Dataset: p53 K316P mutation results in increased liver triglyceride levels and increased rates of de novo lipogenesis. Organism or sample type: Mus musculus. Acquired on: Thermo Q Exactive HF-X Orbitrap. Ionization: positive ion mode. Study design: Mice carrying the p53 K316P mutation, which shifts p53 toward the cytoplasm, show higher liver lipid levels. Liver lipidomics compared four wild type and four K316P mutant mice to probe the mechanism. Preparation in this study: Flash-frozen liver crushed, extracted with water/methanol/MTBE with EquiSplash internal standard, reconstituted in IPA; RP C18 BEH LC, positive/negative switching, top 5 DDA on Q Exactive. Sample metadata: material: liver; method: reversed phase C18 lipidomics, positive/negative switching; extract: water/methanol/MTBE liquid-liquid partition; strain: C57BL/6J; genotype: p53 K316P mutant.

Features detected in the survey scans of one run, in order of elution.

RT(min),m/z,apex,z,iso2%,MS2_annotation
11.10,820.5853,6.6e7,1,-,
11.10,631.4700,4.0e7,1,12,
11.10,679.5663,2.8e7,1,-,
11.12,575.5036,4.8e8,1,9,C37H68O5 [M+H-H2O]+
11.12,337.2737,3.5e8,1,-,C21H37O3+
11.12,601.5194,3.3e8,1,-,C39H69O4+
11.12,610.5408,2.7e8,1,10,
11.12,636.5565,2.2e8,1,11,
11.12,313.2737,2.1e8,1,2,C19H37O3+
11.12,796.5850,1.6e8,1,-,C45H83NO8P+
11.12,339.2895,1.4e8,1,3,
11.12,619.5300,8.8e7,1,12,
11.12,655.5662,8.8e7,1,11,C43H75O4+
11.14,762.6011,1.4e9,1,13,
11.14,838.6323,1.0e9,1,16,
11.14,1626.2425,7.3e7,1,-,
11.14,784.5838,7.1e7,1,-,C42H84NNaO8P+
11.14,860.6143,3.8e7,1,-,
11.16,788.6169,5.1e9,1,14,PC 36:1; C44H86NO8P [M+H]+
11.16,1576.2269,3.3e8,1,52,
11.16,1550.2115,1.6e8,1,48,
11.16,826.5729,4.5e7,1,18,C44H86KNO8P+
11.19,1602.2408,5.3e7,1,54,
11.19,1573.2692,4.5e7,-,-,
11.23,811.6695,8.6e8,1,15,C47H92N2O6P+
11.23,833.6512,1.0e8,1,16,C47H91N2O6P [M+Na]+
11.23,1599.2845,3.9e7,1,55,
11.25,759.6380,7.3e8,1,12,SM 38:1;O2; C43H87N2O6P [M+H]+
11.25,781.6204,8.2e7,1,12,C43H87N2O6P [M+Na]+
11.25,1574.2759,4.7e7,1,-,
11.25,1625.3057,3.0e7,1,-,
11.25,730.5745,2.8e7,1,11,
11.28,814.6329,1.8e9,1,15,
11.28,785.6541,5.4e8,1,14,SM 40:2;O2; C45H89N2O6P [M+H]+
11.28,836.6147,1.4e8,1,-,
11.28,807.6361,6.9e7,1,12,
11.28,1628.2579,5.3e7,1,59,
11.32,796.5861,2.4e8,1,15,C45H83NO8P+
11.32,655.5668,1.3e8,1,12,C43H75O4+
11.32,848.6540,5.8e7,1,19,
11.32,570.5480,4.6e7,1,7,
11.32,818.5683,3.2e7,1,-,C45H82NNaO8P+
11.34,746.5705,1.1e8,1,13,
11.34,605.5514,9.6e7,1,10,C39H73O4+
11.34,610.5407,6.3e7,1,8,
11.39,691.5280,6.2e7,1,21,
11.41,841.6520,7.0e7,1,7,
11.41,778.6181,5.3e7,1,-,
11.41,686.5726,2.8e7,1,21,
11.43,772.5863,6.2e7,1,13,
11.43,631.5669,4.7e7,1,11,C41H75O4+
11.43,804.5909,4.1e7,1,-,C47H83NO7P+
11.45,565.5676,2.1e8,1,8,
11.45,780.5912,8.6e7,1,-,C45H83NO7P+
11.45,802.6335,8.5e7,1,-,PC 37:1; C45H88NO8P [M+H]+
11.45,831.6960,3.9e7,1,14,
11.45,866.6642,3.8e7,1,16,
11.45,587.5496,3.7e7,1,-,
11.45,310.3108,3.5e7,1,-,
11.45,776.6174,2.9e7,1,-,
11.48,799.6702,3.3e8,1,14,C46H92N2O6P+
11.48,821.6521,7.4e7,-,-,C46H91N2O6P [M+Na]+
11.50,805.6801,3.3e7,1,12,
11.54,795.6365,8.5e7,1,11,C44H89N2O6P [M+Na]+
11.54,824.6539,5.8e7,1,-,PC O-40:4; C48H90NO7P [M+H]+
11.54,1484.9220,4.8e7,1,40,
11.57,773.6541,4.1e8,1,11,SM 39:1;O2; C44H89N2O6P [M+H]+
11.57,748.6219,1.1e8,1,12,C42H87NO7P+
11.59,746.6084,5.3e7,1,-,
11.61,667.5277,2.7e8,1,-,
11.61,662.5724,1.2e8,1,-,
11.61,645.5453,1.0e8,1,11,C41H72O5 [M+H]+
11.61,341.3053,8.0e7,1,3,C21H41O3+
11.61,683.5014,3.8e7,1,16,
11.61,564.6447,3.4e7,1,9,
11.61,627.5351,3.4e7,1,-,
11.64,780.5907,6.3e7,1,-,C45H83NO7P+
11.66,577.5195,2.9e8,1,9,C37H69O4+
11.66,313.2738,1.1e8,1,3,C19H37O3+
11.66,612.5566,1.0e8,1,9,DG 34:1; C37H70O5 [M+NH4]+
11.66,800.6509,4.5e7,1,-,PC O-38:2; C46H90NO7P [M+H]+
11.68,617.5120,3.2e8,1,9,
11.68,339.2896,2.6e8,1,2,C21H39O3+
11.68,643.5276,2.4e8,1,-,
11.68,603.5352,2.0e8,1,10,
11.68,638.5723,8.9e7,1,12,DG 36:2; C39H72O5 [M+NH4]+
11.68,633.4854,3.1e7,1,12,
11.73,816.6480,2.6e8,1,16,PC 38:1; C46H90NO8P [M+H]+
11.73,866.6638,6.8e7,1,-,
11.73,669.5389,4.4e7,1,-,
11.73,838.6302,3.2e7,1,-,C46H90NNaO8P+
11.75,790.6322,1.7e8,1,15,PC 36:0; C44H88NO8P [M+H]+
11.77,835.6661,3.7e8,1,15,C47H93N2NaO6P+
11.77,851.6397,5.7e7,1,18,C47H93KN2O6P+
11.79,813.6845,5.1e9,1,15,
11.79,1626.3629,5.7e8,1,57,
11.79,1648.3451,7.6e7,1,63,
11.79,795.6734,3.4e7,1,15,
11.79,868.6766,2.8e7,1,19,
11.84,1600.3470,4.1e8,1,54,
